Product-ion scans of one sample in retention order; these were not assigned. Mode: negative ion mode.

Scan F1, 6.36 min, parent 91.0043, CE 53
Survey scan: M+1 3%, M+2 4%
         m/e    rel. int.
=========================
     50.9853           80
     83.9240           81
     83.9441          100

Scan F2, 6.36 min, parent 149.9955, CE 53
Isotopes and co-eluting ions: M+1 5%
         m/e    rel. int.
=========================
     51.9506           37
     54.9182           43
     66.0372           44
     79.0755           48
    106.0060           49
    124.8683           39
    136.9898           54
    149.9954          100

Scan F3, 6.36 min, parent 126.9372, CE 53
         m/e    rel. int.
=========================
     51.2945           30
     63.1187           30
     66.1786           38
     75.7693           37
     82.9465           54
     85.7439           34
     89.8338           32
     91.9710           48
     91.9763          100
    116.2157           32

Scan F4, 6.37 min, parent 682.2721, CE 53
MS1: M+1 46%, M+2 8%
         m/e    rel. int.
=========================
     77.9601           68
     91.9749          100
    160.9366           82
    180.1149           76

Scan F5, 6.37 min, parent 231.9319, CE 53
         m/e    rel. int.
=========================
     91.9720           95
     91.9769           85
     93.0666           86
    120.8396           70
    185.0162           89
    218.0931          100

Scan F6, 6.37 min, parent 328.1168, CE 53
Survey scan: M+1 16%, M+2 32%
         m/e    rel. int.
=========================
     54.4239           41
     66.8158           42
     91.9719           85
     91.9771          100
    105.1548           48
    168.5454           49
    264.5722           57
    274.1541           44

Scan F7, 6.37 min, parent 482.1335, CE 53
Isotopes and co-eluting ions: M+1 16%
         m/e    rel. int.
=========================
     55.2736           77
     61.3601           88
     68.2741           96
     69.1264           81
     98.1538           82
    122.3618           89
    179.7010           92
    238.3301          100

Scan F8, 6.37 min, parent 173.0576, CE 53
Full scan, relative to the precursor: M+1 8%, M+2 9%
         m/e    rel. int.
=========================
     56.2622           40
     58.0297          100
     64.0027           52
     94.8989           47

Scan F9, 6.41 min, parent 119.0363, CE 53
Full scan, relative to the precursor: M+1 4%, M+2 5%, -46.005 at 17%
         m/e    rel. int.
=========================
     72.9933           44
     75.0089           32
     78.1080           16
     91.9729           39
    119.0362          100

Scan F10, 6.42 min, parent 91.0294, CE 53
         m/e    rel. int.
=========================
     51.8010           21
     53.1180           19
     53.9673           21
     61.2024           23
     71.8787           23
     84.3109           27
     85.4295           25
     91.0296          100

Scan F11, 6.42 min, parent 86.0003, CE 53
         m/e    rel. int.
=========================
     57.0779           14
     60.0549           15
     69.9503           16
     71.0910           16
     86.0004          100

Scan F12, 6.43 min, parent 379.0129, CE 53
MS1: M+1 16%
         m/e    rel. int.
=========================
     91.9745           15
    167.0520           11
    195.0461           13
    211.0411           13
    230.0460           12
    240.0433          100
    255.0657           12
    273.6997           10
    335.0222           12
    379.0136           20

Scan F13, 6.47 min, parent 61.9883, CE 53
         m/e    rel. int.
=========================
     61.9883          100

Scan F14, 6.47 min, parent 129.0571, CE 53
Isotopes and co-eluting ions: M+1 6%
         m/e    rel. int.
=========================
     52.6659           54
     62.5068           56
     66.3628           57
     81.9403           65
     84.9437          100
    101.0249           62

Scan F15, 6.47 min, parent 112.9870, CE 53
         m/e    rel. int.
=========================
     54.9582           20
     68.9957          100
     69.0346           29
     69.9809           19

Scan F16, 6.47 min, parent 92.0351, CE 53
         m/e    rel. int.
=========================
     51.3695           17
     54.0333           14
     62.7370           15
     92.0352          100

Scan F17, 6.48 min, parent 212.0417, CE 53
         m/e    rel. int.
=========================
     59.3766           28
     61.6371           35
     63.2096           29
     64.6395           31
     80.4359           36
     91.9735          100
    105.0214           42
    206.6550           34
    207.1902           39

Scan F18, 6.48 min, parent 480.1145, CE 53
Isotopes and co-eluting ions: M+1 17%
         m/e    rel. int.
=========================
     61.9883          100
    268.9877           30
    292.3224           33
    358.9782           32

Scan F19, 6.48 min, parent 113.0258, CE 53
         m/e    rel. int.
=========================
     50.8111           12
     51.2579           11
     53.6802           13
     68.6670           13
     68.9957          100
     71.9227           14
     95.2599           14

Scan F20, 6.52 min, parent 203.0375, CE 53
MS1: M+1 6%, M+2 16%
         m/e    rel. int.
=========================
     58.0294           14
    115.0221          100
    117.9836           15
    203.0381           90

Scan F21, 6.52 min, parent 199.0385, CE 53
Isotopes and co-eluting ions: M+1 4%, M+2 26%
         m/e    rel. int.
=========================
     53.0734           96
     54.6527           88
     68.2750           88
     83.8911           93
     87.5002           95
     88.3724           87
    114.9618           87
    116.3235          100
    123.7158           85
    176.6475           96

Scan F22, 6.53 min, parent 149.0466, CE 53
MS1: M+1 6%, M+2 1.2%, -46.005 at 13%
         m/e    rel. int.
=========================
     59.0136          100
     88.4108           72

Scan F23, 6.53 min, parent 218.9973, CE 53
         m/e    rel. int.
=========================
     57.0488           13
     66.9606           13
     79.9577           78
     80.9655           23
    101.0060           15
    123.0104          100
    124.0178           98
    139.0414           47
    215.9284           17
    218.9967           40

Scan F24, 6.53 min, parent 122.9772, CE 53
         m/e    rel. int.
=========================
     61.0574            8
     72.0705            8
     79.9577          100
     91.9746           14
     94.9819           17
    103.0491            8
    110.0023            9
    122.9774           20

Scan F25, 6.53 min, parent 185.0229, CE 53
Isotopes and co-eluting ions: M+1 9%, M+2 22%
         m/e    rel. int.
=========================
     59.1111           51
     60.8829           67
     62.8151           62
     91.9748          100
    135.8637           78
    155.3797           72

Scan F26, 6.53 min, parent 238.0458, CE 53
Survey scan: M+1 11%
         m/e    rel. int.
=========================
     62.1090           77
     65.8839           81
     71.7408           68
     82.0747           74
     85.5788           94
     96.5245           82
    101.2612           80
    132.3662          100
    145.4580          100
    164.8137           81

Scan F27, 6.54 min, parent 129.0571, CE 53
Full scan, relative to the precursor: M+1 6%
         m/e    rel. int.
=========================
     60.9715           48
     71.0484           51
     71.0523           49
     72.0849           46
     80.9627           52
     85.0664          100

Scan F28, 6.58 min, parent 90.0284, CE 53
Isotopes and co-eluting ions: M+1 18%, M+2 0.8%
         m/e    rel. int.
=========================
     56.9163            3
     61.3404            3
     62.2916            3
     77.4424            4
     79.8571            4
     90.0285          100

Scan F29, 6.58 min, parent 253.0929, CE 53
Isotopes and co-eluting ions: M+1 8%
         m/e    rel. int.
=========================
     79.9286           62
     91.9746          100
    101.0621           72
    180.1310           65
    222.1084           89

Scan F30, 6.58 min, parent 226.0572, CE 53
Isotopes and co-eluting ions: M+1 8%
         m/e    rel. int.
=========================
     62.7536           69
     67.3209           68
     78.1978           88
    136.2601          100
    155.8735           76
    171.2256           81

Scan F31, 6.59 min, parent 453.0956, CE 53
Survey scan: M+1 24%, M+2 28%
         m/e    rel. int.
=========================
     58.0654           57
     91.9727           52
    146.1648           54
    417.1212          100

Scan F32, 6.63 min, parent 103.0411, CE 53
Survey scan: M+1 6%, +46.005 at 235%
         m/e    rel. int.
=========================
     55.8907           26
     57.0344           66
     59.0137          100
     59.0722           26
     73.0297           29
     91.9735           42
    103.0411           61

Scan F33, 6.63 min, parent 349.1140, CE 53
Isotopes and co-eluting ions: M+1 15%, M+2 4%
         m/e    rel. int.
=========================
     57.9261           33
     72.0268           44
     85.0296           57
     91.9767           58
    109.0668           45
    111.0829           52
    113.0257           61
    173.0830           62
    349.1142          100

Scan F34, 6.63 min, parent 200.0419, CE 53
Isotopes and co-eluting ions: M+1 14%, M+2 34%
         m/e    rel. int.
=========================
     86.0815           98
    115.4776          100
    120.1020          100

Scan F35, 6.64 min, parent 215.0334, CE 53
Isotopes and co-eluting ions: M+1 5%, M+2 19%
         m/e    rel. int.
=========================
     54.1996           92
     83.3740           90
    140.7924          100

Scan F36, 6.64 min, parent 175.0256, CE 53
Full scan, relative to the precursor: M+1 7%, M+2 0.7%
         m/e    rel. int.
=========================
     51.9240           70
     71.8524           97
     74.6649           97
     89.9787          100
    107.3027           81
    170.3198           89

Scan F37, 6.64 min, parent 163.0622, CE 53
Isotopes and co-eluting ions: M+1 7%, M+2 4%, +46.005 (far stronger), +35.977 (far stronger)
         m/e    rel. int.
=========================
     55.0096           13
     66.0096           26
     79.9577          100
     80.9656           40
     91.9724           33
    106.0301           80
    149.0350           20

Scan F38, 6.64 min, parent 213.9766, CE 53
         m/e    rel. int.
=========================
     77.0267           31
     79.9575           81
    133.9357           31
    134.0202          100
    208.9935           33

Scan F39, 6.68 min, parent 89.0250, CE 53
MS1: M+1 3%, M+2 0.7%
         m/e    rel. int.
=========================
     71.0139            3
     87.0094            2
     89.0251          100

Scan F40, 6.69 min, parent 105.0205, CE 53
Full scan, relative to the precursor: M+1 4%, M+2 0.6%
         m/e    rel. int.
=========================
     59.0137           16
     72.9933           41
     75.0090           28
    105.0206          100

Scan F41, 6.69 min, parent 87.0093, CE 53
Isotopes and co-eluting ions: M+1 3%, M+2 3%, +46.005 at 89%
         m/e    rel. int.
=========================
     51.8120            8
     53.8079            9
     55.5919           10
     58.8674            9
     69.4382           10
     78.6192            9
     87.0093          100

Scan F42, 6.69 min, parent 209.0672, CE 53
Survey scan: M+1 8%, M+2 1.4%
         m/e    rel. int.
=========================
     50.5279           76
     63.8106           78
     64.7322           93
    113.2588          100
    187.2224           99

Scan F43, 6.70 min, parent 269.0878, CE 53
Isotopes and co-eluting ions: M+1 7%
         m/e    rel. int.
=========================
     58.2457           77
     69.4938           76
     77.1902           77
     77.5012           75
    100.6328           78
    105.0209          100
    106.5241           78
    112.6342           81
    132.8589           82
    198.1523           77

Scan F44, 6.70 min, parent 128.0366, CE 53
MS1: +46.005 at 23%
         m/e    rel. int.
=========================
     57.7975           40
     76.0241           45
    128.0367          100

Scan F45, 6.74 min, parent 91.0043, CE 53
         m/e    rel. int.
=========================
     50.9298           81
     54.0386           91
     89.0118          100

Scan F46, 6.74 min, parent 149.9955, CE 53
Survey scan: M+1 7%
         m/e    rel. int.
=========================
     86.7945           44
    100.2077           48
    101.7370           41
    106.0062           43
    121.5001           42
    143.2068           50
    149.9960          100

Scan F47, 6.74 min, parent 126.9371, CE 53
         m/e    rel. int.
=========================
     82.9466          100
     84.0399           43
    110.1104           36
    114.0921           40

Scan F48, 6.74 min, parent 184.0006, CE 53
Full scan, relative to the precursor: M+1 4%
         m/e    rel. int.
=========================
     97.0055           92
     97.9895          100
    135.1081           74
    136.0567           80
    160.0662           79

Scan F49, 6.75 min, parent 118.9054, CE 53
         m/e    rel. int.
=========================
     51.0126           49
     72.9933          100
     75.0092          100

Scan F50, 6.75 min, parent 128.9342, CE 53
         m/e    rel. int.
=========================
    119.8728          100
    126.8312           93

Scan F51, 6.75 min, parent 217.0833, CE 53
         m/e    rel. int.
=========================
     91.9770          100
     93.0353           43
    101.0730           41
    195.0549           34
    217.0834           68

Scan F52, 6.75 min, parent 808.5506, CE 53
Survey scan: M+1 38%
         m/e    rel. int.
=========================
     61.9387           19
     78.9595          100
     91.9763           81
    177.0128           22
    385.2368           22
    808.5570           52

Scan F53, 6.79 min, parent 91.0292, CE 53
         m/e    rel. int.
=========================
     66.9035           18
     67.4025           20
     83.4631           18
     89.0773           21
     91.0295          100

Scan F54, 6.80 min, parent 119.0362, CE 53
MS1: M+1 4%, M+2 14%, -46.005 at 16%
         m/e    rel. int.
=========================
     72.9932           45
     75.0091           35
     91.9748           24
    119.0362          100

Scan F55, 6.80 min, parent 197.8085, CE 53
         m/e    rel. int.
=========================
     51.9868           10
    160.8435           30
    162.8401          100
    197.8089           34

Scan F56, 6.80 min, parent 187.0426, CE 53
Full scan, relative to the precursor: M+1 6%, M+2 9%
         m/e    rel. int.
=========================
     51.0610           15
     81.0644           17
     96.9520           17
    115.0222          100
    187.0435           78

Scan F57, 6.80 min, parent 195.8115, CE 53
         m/e    rel. int.
=========================
     95.0677           18
    128.0661           19
    142.1418           22
    160.8430          100
    195.8121           26

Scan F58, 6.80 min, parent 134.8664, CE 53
         m/e    rel. int.
=========================
     59.0880           15
     61.8865           15
     91.9755           20
    108.0179           16
    134.8666          100

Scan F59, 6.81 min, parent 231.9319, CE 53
         m/e    rel. int.
=========================
     53.0246          100
     79.3596           83
     80.1541           77
     90.8115           77
     94.4021           88
    103.2103           79
    103.9480           87

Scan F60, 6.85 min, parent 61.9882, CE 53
         m/e    rel. int.
=========================
     61.9883          100

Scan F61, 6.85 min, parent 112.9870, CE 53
         m/e    rel. int.
=========================
     55.7468           10
     62.6524           10
     68.9957          100
     72.0941           10
     72.2971           10
     82.4879           10
     95.4596           11
     95.8346           10
    103.3779           15

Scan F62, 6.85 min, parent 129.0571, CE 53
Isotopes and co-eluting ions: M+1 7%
         m/e    rel. int.
=========================
     80.0569           51
     84.9438          100
    101.9279           58
    113.0282           57
    129.0567           76

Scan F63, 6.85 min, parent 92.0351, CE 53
         m/e    rel. int.
=========================
     51.1793           16
     53.0608           15
     74.2797           18
     79.1609           18
     92.0351          100

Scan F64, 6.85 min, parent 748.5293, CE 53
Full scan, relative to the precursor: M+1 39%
         m/e    rel. int.
=========================
     75.9563            9
     78.9594          100
    564.7352           12
    662.1052           12
    748.5280           52

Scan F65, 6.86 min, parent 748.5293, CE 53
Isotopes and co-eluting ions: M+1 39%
         m/e    rel. int.
=========================
     78.9594          100
     91.9735           36
    146.1606            9
    470.3651           10

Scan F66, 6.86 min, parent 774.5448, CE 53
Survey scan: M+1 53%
         m/e    rel. int.
=========================
     68.0310            9
     74.0002            8
     78.9593          100
    261.0182           10
    278.7497            9
    300.3379           10
    774.5469           71

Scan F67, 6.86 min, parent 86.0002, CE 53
         m/e    rel. int.
=========================
     57.8452           29
     63.1054           27
     63.3707           29
     63.9323           28
     64.2939           29
     86.0002          100

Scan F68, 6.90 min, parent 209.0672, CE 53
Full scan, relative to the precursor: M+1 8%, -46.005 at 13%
         m/e    rel. int.
=========================
     53.2404           55
     53.4759           48
     56.1976           50
     56.3577           55
     77.8252           53
     78.6912           67
     91.9745          100
    107.5233           63
    120.4698           60

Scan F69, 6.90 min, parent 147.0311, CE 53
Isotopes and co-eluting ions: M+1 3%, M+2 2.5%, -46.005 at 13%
         m/e    rel. int.
=========================
     57.0343           49
     85.0299           70
     87.0095           77
     91.9742          100
    100.1253           37
    125.9593           38
    129.0209           97
    147.0309           56

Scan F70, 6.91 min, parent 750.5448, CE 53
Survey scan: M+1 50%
         m/e    rel. int.
=========================
     78.9594          100
     79.9231           16
     91.9732           35
    141.9465           16
    152.8288           17
    261.8120           22
    530.1898           18

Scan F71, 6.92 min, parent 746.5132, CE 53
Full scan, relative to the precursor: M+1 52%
         m/e    rel. int.
=========================
     78.9594          100
     91.9719           79
     91.9778           45
    338.9500           34
    746.5123           93

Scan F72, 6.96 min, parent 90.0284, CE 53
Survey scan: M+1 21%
         m/e    rel. int.
=========================
     53.9044            2
     64.0597            3
     70.9051            2
     70.9780            3
     72.0937            3
     73.9574            3
     75.0941            3
     81.8858            3
     86.0703            3
     90.0284          100

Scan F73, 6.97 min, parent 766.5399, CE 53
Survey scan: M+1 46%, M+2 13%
         m/e    rel. int.
=========================
     78.9593           88
     91.9715           16
     91.9775           24
    221.9011           10
    222.0113           10
    283.2647           15
    410.1652           10
    501.5350           11
    766.5397          100

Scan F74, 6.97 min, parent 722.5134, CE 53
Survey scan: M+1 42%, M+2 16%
         m/e    rel. int.
=========================
     78.9594           88
     91.9764           41
    140.9048           24
    409.8194           28
    415.2052           29
    419.3352           29
    534.7186           27
    644.8192           37
    722.5176          100

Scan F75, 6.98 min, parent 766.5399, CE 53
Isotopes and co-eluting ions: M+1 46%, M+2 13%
         m/e    rel. int.
=========================
     62.9639           27
     78.9595          100
    101.9752           28
    180.0184           34
    207.8717           33

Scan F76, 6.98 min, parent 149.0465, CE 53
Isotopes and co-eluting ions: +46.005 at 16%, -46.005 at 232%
         m/e    rel. int.
=========================
     63.7696           73
     65.6087           95
     65.6863           81
     73.6702           88
     79.7251           92
     89.0254          100
     91.1383           91
    145.4271           93

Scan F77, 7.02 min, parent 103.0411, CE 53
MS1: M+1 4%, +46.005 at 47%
         m/e    rel. int.
=========================
     57.0344           44
     59.0136          100
     73.0298           36
     91.9734           41
    103.0410           74

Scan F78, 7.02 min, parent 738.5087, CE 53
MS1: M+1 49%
         m/e    rel. int.
=========================
     78.9595           90
     91.9767           80
    191.9723           21
    214.0407           19
    236.1685           22
    255.2327           29
    260.9432           18
    489.1034           21
    610.8672           23
    738.5101          100

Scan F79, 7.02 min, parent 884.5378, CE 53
         m/e    rel. int.
=========================
     78.9594          100
     91.9717            9
     91.9777            9
     96.9708            7
    130.9154            5
    281.2488            7
    292.8758            4
    370.0991            5
    748.8427            5
    884.5389           64

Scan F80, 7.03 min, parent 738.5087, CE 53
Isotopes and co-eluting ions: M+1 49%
         m/e    rel. int.
=========================
     78.9593           34
     91.9719          100
     91.9780           80
    269.7646           42
    455.3118           42
    603.4003           42
    736.4828           48

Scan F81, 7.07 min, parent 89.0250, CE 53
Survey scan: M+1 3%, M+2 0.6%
         m/e    rel. int.
=========================
     71.0138            3
     87.0094            2
     89.0251          100

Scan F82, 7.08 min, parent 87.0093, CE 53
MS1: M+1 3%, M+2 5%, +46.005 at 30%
         m/e    rel. int.
=========================
     56.0176           15
     62.1953           14
     65.1289           14
     65.2285           15
     67.3359           14
     87.0094          100

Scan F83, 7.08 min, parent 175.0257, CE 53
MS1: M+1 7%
         m/e    rel. int.
=========================
     87.0094          100
     91.9709           32
     91.9770           54
    147.9866           16
    153.8153           15

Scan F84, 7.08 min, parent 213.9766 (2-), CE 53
         m/e    rel. int.
=========================
     79.9577          100
     91.9714           48
     91.9773           56
    126.1793           22
    158.5811           24
    172.2677           22
    173.9983           25
    268.0383           33
    269.7046           25
    412.1577           26

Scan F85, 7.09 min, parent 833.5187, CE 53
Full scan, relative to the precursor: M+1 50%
         m/e    rel. int.
=========================
     78.9594          100
     91.9761           22
     96.9707            9
    241.0090            7
    255.2336            9
    267.3147            6
    279.2339            9
    351.7026            6
    398.9758            6
    759.8283            6

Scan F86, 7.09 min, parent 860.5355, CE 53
         m/e    rel. int.
=========================
     78.9594          100
     80.9640            8
     96.9705           10
    117.0122            7
    234.8229            6
    299.6825            6
    398.3755            7
    413.0632            7
    799.2216            7
    860.5356           49

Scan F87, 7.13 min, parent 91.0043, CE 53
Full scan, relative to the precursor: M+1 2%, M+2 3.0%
         m/e    rel. int.
=========================
     54.7750           88
     86.1692          100
     86.2296           72

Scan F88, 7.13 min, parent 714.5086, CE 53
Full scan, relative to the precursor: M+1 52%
         m/e    rel. int.
=========================
     54.0623           11
     58.0821           12
     78.9595           86
     88.9657           14
     91.9722           47
     91.9784           32
    154.8370           14
    255.2323           35
    279.2336           49
    714.5114          100

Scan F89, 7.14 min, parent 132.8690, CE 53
         m/e    rel. int.
=========================
     71.0139           77
     72.9932           34
    115.0052          100
    132.8692           72

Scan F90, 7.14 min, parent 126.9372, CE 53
         m/e    rel. int.
=========================
     72.9979           39
     91.9715           56
     91.9778          100

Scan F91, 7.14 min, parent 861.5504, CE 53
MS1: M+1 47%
         m/e    rel. int.
=========================
     78.9594          100
     91.9752           16
     96.9710            9
    211.9082            4
    225.1820            4
    241.0114            5
    279.2342            5
    283.2633           10
    284.2675            6
    416.5107            4

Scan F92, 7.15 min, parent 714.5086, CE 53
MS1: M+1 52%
         m/e    rel. int.
=========================
     55.9806           26
     70.9287           30
     78.9594          100
     84.8896           27
     91.9716           71
     91.9775           69
    120.9711           41
    497.4573           41
    529.4868           36

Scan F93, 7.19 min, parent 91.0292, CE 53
         m/e    rel. int.
=========================
     54.1680           15
     56.3829           16
     59.8143           15
     67.4880           17
     75.9356           16
     86.1868           18
     91.0294          100

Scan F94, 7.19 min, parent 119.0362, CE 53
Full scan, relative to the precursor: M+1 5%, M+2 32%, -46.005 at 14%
         m/e    rel. int.
=========================
     63.3691           29
     65.8658           28
     72.9934           83
     74.2088           31
     91.9750           53
    119.0362          100

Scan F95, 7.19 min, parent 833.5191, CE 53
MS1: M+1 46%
         m/e    rel. int.
=========================
     78.9594          100
     91.9749           19
     96.9704            6
    124.0488            5
    152.9974            4
    255.2339           12
    332.9065            4

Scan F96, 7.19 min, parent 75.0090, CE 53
         m/e    rel. int.
=========================
     57.6338           16
     58.1583           18
     63.5268           18
     67.0470           17
     75.0091          100

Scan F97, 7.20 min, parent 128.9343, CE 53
         m/e    rel. int.
=========================
     57.0411           42
     61.6487           59
     62.1660           54
     62.6006           43
     70.6498           51
     84.9437          100
    119.8679           50

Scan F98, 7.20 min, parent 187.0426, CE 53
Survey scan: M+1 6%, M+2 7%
         m/e    rel. int.
=========================
     66.0098           21
    115.0221          100
    118.0568           19
    187.0428           78

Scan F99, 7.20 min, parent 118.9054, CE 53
         m/e    rel. int.
=========================
     72.9932           70
     75.0090          100
     91.9731           76
    105.9435           66
    113.1105           62

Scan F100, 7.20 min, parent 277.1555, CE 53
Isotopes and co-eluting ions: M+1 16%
         m/e    rel. int.
=========================
     73.9766           20
     78.9946           20
     81.0348           25
     86.1195           21
     91.9733           20
    199.1083           24
    219.1244           22
    277.1574          100

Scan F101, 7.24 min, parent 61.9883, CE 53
         m/e    rel. int.
=========================
     61.9883          100

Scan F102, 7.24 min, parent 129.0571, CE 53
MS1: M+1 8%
         m/e    rel. int.
=========================
     60.9851           73
     72.3637           75
     72.5814           75
     73.6758           76
     84.9441           98
    107.6155           72
    129.0566          100

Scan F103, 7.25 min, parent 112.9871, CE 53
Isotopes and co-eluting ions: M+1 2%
         m/e    rel. int.
=========================
     60.9833           13
     68.9959          100
     84.9990           14

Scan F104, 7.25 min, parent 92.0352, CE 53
         m/e    rel. int.
=========================
     53.5665           14
     77.6152           16
     92.0353          100

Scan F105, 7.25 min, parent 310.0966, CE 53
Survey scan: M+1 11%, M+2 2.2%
         m/e    rel. int.
=========================
     59.0139           90
     91.9761           75
    110.0629           71
    178.0723           66
    190.0560          100
    274.7523           59

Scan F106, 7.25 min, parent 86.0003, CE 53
         m/e    rel. int.
=========================
     58.7340           28
     66.3691           29
     68.1253           32
     79.3125           34
     86.0003          100

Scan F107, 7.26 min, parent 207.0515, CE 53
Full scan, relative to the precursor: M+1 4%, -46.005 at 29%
         m/e    rel. int.
=========================
     51.6637           33
     53.1371           33
     55.0047           32
     83.2831           39
     87.0096          100
    203.2677           36

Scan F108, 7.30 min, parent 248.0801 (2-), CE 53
         m/e    rel. int.
=========================
     79.9577          100
    121.2007           10
    126.0425            9
    139.1151           10
    148.0541           12
    184.0028           74
    248.0802           48
    359.5139           12
    465.6891           11
    483.4481           12

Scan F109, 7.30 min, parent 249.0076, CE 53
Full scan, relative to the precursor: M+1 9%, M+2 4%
         m/e    rel. int.
=========================
     60.9284           10
     63.0132            9
     79.9577           49
    100.0106           12
    122.0392           23
    123.0466           51
    151.0415          100
    228.2899           13
    238.2729           13
    249.0073           38

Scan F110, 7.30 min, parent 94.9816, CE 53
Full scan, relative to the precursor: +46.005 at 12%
         m/e    rel. int.
=========================
     51.1440            5
     60.5358            5
     69.0834            5
     79.9577          100
     94.9817           85

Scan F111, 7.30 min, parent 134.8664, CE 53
         m/e    rel. int.
=========================
     89.0254           15
     91.9747           15
    123.0779           14
    134.8665          100

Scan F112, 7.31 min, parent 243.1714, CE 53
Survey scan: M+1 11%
         m/e    rel. int.
=========================
     57.9408           14
     91.9722           30
     91.9778           31
    100.0996           17
    131.0525           15
    199.1829           17
    243.1718          100

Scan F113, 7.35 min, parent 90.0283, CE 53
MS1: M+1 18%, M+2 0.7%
         m/e    rel. int.
=========================
     55.4693            3
     75.0243            3
     75.9797            3
     84.4877            3
     90.0284          100

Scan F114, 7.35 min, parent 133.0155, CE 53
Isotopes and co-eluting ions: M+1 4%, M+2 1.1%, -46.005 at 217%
         m/e    rel. int.
=========================
     71.0139           63
     72.9934           15
     75.0866            6
    115.0050          100
    133.0153           31

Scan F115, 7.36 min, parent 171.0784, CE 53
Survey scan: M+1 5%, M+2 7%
         m/e    rel. int.
=========================
     58.0296          100
     69.0345           31
     78.9308           27
     91.9756           34

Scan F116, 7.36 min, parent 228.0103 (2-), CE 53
         m/e    rel. int.
=========================
     79.9578          100
    119.0515           17
    121.0306           17
    130.9024           13
    182.0354           14
    189.0559           18
    228.0106           51
    269.0124           19
    304.2849           16
    346.1148           19

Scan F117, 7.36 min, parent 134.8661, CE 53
         m/e    rel. int.
=========================
     74.9877           15
     89.0253           16
    115.0215           18
    134.8665          100

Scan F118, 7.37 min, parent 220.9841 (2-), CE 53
         m/e    rel. int.
=========================
     59.9918           61
     63.0954           55
     70.0182           48
     79.9580          100
     83.7936           55
     91.9753           74
    130.9825           72

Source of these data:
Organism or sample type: Rattus norvegicus
Instrument: Thermo Q Exactive Orbitrap
Preparation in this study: Serum (100 µL) extracted with cold methanol/acetone/acetonitrile (1:1:1), dried, reconstituted in methanol/acetonitrile; ZIC-HILIC LC-HRMS on Q Exactive Orbitrap, data-dependent MS2, Compound Discoverer.
Sample: treatment: vehicle (saline); time: 3 weeks treatment; material: serum; health: control (group housed); group: Control
Study: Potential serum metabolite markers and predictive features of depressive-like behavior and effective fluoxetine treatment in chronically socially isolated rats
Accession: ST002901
